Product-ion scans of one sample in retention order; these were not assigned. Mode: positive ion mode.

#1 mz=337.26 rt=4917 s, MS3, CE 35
(263.3773; 999)
(319.3794; 482)
(189.3654; 368)
(145.1799; 348)
(177.0639; 345)
(163.3242; 324)
(161.2371; 318)
(245.1404; 279)
(227.2390; 250)
(151.1386; 230)

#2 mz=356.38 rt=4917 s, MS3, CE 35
(338.4500; 999)
(312.3569; 200)
(310.2670; 104)

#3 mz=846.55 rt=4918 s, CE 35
(800.5746; 999)
(828.4377; 933)
(813.8406; 703)
(826.5945; 546)
(772.4433; 462)
(812.0356; 359)
(717.4016; 338)
(810.4489; 319)
(375.9855; 288)
(341.2119; 196)

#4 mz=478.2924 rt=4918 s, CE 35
(460.3030; 999)
(337.3718; 518)

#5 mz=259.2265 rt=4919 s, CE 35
(241.0985; 999)
(242.2247; 189)
(227.9961; 73)
(147.0275; 69)
(243.1049; 66)
(231.0097; 56)
(102.8629; 49)
(141.8770; 47)
(185.1960; 47)
(203.0259; 41)

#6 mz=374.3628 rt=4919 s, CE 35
(356.3973; 999)

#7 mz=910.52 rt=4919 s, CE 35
(892.5666; 999)
(691.6039; 933)
(899.2943; 907)
(730.5695; 833)
(763.4615; 761)
(722.2682; 734)
(557.7458; 683)
(802.6681; 671)
(811.3857; 606)
(694.8007; 595)

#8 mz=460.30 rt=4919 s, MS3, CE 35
(263.1500; 999)
(306.4351; 742)
(442.3480; 318)
(245.2494; 218)
(375.6314; 182)
(443.2146; 178)
(307.0415; 167)
(417.0538; 145)
(341.1187; 135)
(380.6770; 106)

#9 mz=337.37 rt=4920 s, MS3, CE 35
(119.1687; 999)
(163.0285; 835)
(263.2389; 757)
(245.3636; 742)
(301.3999; 647)
(147.3329; 517)
(319.3985; 494)
(189.2532; 486)
(135.2840; 461)
(103.2165; 422)

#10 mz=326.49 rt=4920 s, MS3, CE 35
(82.6333; 999)
(104.0729; 318)

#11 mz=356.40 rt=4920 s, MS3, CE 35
(338.5124; 999)
(296.0620; 194)
(310.5034; 162)
(312.4259; 123)
(106.1142; 52)
(122.7515; 51)
(251.2640; 50)

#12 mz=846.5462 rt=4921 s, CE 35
(828.3035; 999)
(799.3900; 729)
(800.7543; 655)
(810.6691; 393)
(809.5201; 194)
(790.0018; 163)
(652.8844; 159)
(518.3415; 144)
(734.6828; 143)
(366.3600; 140)

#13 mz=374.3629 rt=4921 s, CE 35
(326.3769; 999)
(356.3824; 852)
(338.3323; 54)
(365.9606; 42)

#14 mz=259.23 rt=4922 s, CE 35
(241.1724; 999)
(217.0220; 396)
(242.0203; 318)
(126.9232; 241)
(231.0934; 206)
(142.0854; 135)
(155.9193; 74)
(173.0718; 62)
(212.9118; 49)

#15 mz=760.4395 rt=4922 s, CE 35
(741.6143; 999)
(742.6205; 631)
(659.5135; 300)
(618.5408; 222)
(602.4799; 193)
(601.7395; 192)
(701.0377; 192)
(743.5286; 186)
(444.3708; 170)
(531.5696; 157)

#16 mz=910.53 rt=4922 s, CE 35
(566.4232; 999)
(880.8875; 954)
(892.4584; 639)
(704.5000; 276)
(720.8768; 249)
(722.4485; 239)
(516.2004; 232)
(691.9993; 228)
(776.5884; 227)
(592.6534; 222)

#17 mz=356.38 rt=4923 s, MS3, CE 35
(338.3425; 999)
(120.9883; 79)
(312.1749; 66)
(106.0567; 62)
(339.4616; 43)
(297.3231; 40)

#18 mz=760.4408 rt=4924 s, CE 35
(618.4070; 999)
(742.0464; 963)
(743.5902; 538)
(725.6797; 416)
(659.5477; 352)
(602.5170; 334)
(534.3613; 309)
(466.2292; 300)
(656.3412; 299)
(569.2441; 294)

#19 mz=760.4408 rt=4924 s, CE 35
(730.0341; 999)
(706.5055; 772)
(728.6117; 641)
(507.3441; 470)
(717.7159; 436)
(725.5247; 376)
(407.2007; 361)
(589.3200; 254)
(345.1799; 242)
(578.2249; 242)

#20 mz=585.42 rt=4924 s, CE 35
(412.2744; 999)
(567.6351; 298)
(398.4008; 205)
(566.9495; 133)
(576.1728; 91)
(530.9625; 83)
(429.2581; 75)
(526.7123; 72)
(347.3616; 71)
(568.4984; 70)

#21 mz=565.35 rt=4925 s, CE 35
(384.1343; 999)
(356.1409; 92)
(547.3797; 60)
(530.1913; 52)

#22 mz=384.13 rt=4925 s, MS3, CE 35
(356.2418; 999)
(366.3202; 483)
(338.9577; 245)
(254.3777; 169)
(237.2136; 123)

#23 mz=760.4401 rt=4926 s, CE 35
(618.5247; 999)
(742.4047; 662)
(574.6219; 300)
(719.6024; 244)
(659.3972; 222)
(610.4294; 219)
(619.5457; 182)
(644.6653; 172)
(640.7707; 153)
(697.6602; 152)

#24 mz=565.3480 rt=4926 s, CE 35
(384.2556; 999)
(356.1097; 62)
(472.6543; 58)
(529.2916; 46)
(546.3555; 44)
(538.1146; 40)
(547.3594; 40)

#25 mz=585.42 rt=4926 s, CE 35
(412.2883; 999)
(398.2100; 494)
(567.7400; 338)
(539.6851; 276)
(565.9335; 170)
(508.3817; 169)
(429.2574; 167)
(454.4628; 136)
(503.8766; 131)
(499.5833; 123)

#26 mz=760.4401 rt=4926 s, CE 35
(742.9495; 999)
(601.4485; 948)
(575.1304; 555)
(618.0224; 486)
(437.5284; 356)
(573.2574; 298)
(600.2915; 251)
(441.1904; 241)
(587.0381; 239)
(725.8112; 212)

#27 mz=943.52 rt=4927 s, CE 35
(907.7269; 999)
(810.4483; 724)
(898.6234; 500)
(920.4692; 436)
(827.8887; 300)
(652.4666; 273)
(796.4699; 262)
(849.2377; 261)
(868.3149; 244)
(704.6375; 244)

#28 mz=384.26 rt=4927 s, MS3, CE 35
(356.2597; 999)
(366.2622; 336)
(254.2870; 326)
(338.8615; 231)
(237.0913; 91)

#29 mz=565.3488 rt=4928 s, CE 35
(384.1771; 999)
(356.2115; 82)
(547.2150; 48)

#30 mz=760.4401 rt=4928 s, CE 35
(743.4786; 999)
(744.4841; 342)
(603.6949; 335)
(742.5512; 327)
(680.1790; 269)
(630.5920; 246)
(694.0607; 243)
(687.5609; 238)
(713.4078; 187)
(543.3405; 181)

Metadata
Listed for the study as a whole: food metagenome, blank sample
MS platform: LTQ-FT (Thermo Fisher Scientific)
Sample: food: Natto; organism: food metagenome
Dataset: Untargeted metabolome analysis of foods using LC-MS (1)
